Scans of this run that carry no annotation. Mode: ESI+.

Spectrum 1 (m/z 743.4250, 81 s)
peak_mz, Relative intensity
617.4263, 0.05
634.4570, 0.18
657.1767, 0.09
699.1880, 0.04
699.4070, 0.77
743.4355, 1.00

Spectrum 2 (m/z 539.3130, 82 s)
peak_mz, Relative intensity
104.1070, 0.66
162.9465, 0.19
180.9612, 0.11
184.0729, 0.16
240.0988, 0.16
296.0634, 0.07
319.1916, 0.28
337.2054, 0.08
337.2597, 0.15
337.2737, 0.22
439.1959, 0.16
443.1837, 0.26
455.1876, 0.34
473.1936, 0.29
499.2202, 0.08
502.2543, 0.17
502.3286, 1.00
539.3196, 0.12

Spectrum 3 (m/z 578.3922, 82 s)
peak_mz, Relative intensity
184.0741, 0.10
502.3315, 0.06
507.2508, 0.17
520.3420, 1.00
566.3245, 0.17
578.3948, 0.08

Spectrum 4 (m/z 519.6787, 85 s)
peak_mz, Relative intensity
146.9812, 0.03
184.0736, 1.00
313.2751, 0.02
460.2518, 0.06
478.3281, 0.03
496.3392, 0.30

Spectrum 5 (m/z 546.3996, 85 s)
peak_mz, Relative intensity
104.1072, 0.02
133.0855, 0.02
184.0736, 1.00
185.0761, 0.04
186.0777, 0.02
247.2064, 0.03
291.2327, 0.05
403.2339, 0.07
496.3400, 0.03
519.3277, 0.05
528.3433, 0.13
529.3757, 0.28

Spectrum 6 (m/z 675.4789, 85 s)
peak_mz, Relative intensity
558.1684, 0.05
568.3394, 0.11
615.1865, 0.19
616.1774, 0.09
617.1818, 1.00
639.4102, 0.63
675.4818, 0.17

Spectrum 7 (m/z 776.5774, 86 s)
peak_mz, Relative intensity
177.1116, 0.02
558.1690, 0.04
591.3606, 0.11
615.1862, 0.09
616.1776, 0.06
617.1808, 0.56
639.4088, 0.08
675.2328, 0.10
675.4807, 0.06
759.5516, 0.02
776.5762, 1.00

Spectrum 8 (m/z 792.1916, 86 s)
peak_mz, Relative intensity
542.3242, 0.02
591.3641, 0.11
598.1705, 0.16
615.1934, 0.02
616.1786, 0.06
617.1818, 0.15
674.2057, 0.03
759.5422, 0.03
776.3123, 0.02
776.5758, 1.00
792.1993, 0.82

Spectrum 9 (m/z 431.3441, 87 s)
peak_mz, Relative intensity
59.0641, 0.54
104.9941, 0.02
116.9743, 0.09
134.9775, 0.03
184.0738, 0.03
195.0361, 0.68
237.0838, 1.00
311.2010, 0.05

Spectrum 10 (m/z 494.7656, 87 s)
peak_mz, Relative intensity
86.0980, 0.02
184.0723, 0.12
184.0891, 0.03
195.0366, 0.82
237.0830, 1.00
300.2893, 0.41
301.2976, 0.05
431.1536, 0.05
431.1779, 0.06
431.3496, 0.22

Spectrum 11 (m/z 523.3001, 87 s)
peak_mz, Relative intensity
184.0737, 0.18
185.0764, 0.03
186.0793, 0.03
359.2061, 0.03
361.2773, 0.02
485.3492, 0.11
490.3282, 0.08
502.2946, 0.08
502.3762, 0.15
508.3406, 1.00

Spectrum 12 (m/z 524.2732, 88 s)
peak_mz, Relative intensity
184.0734, 0.14
185.0773, 0.02
186.0767, 0.04
359.2124, 0.03
361.2765, 0.02
443.2694, 0.03
481.2346, 0.08
485.3473, 0.09
490.3341, 0.10
502.2973, 0.09
502.3740, 0.17
505.3241, 0.02
508.3413, 1.00
524.2784, 0.20

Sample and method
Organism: Mus musculus
Time: 10.5 months of age
Method: QTOF positive mode
Material: plasma
Treatment: western diet (maternal)
Study: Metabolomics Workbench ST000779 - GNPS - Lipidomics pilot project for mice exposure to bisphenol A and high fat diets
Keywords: Metabolomics Workbench, ST000779, MS analysis
MassIVE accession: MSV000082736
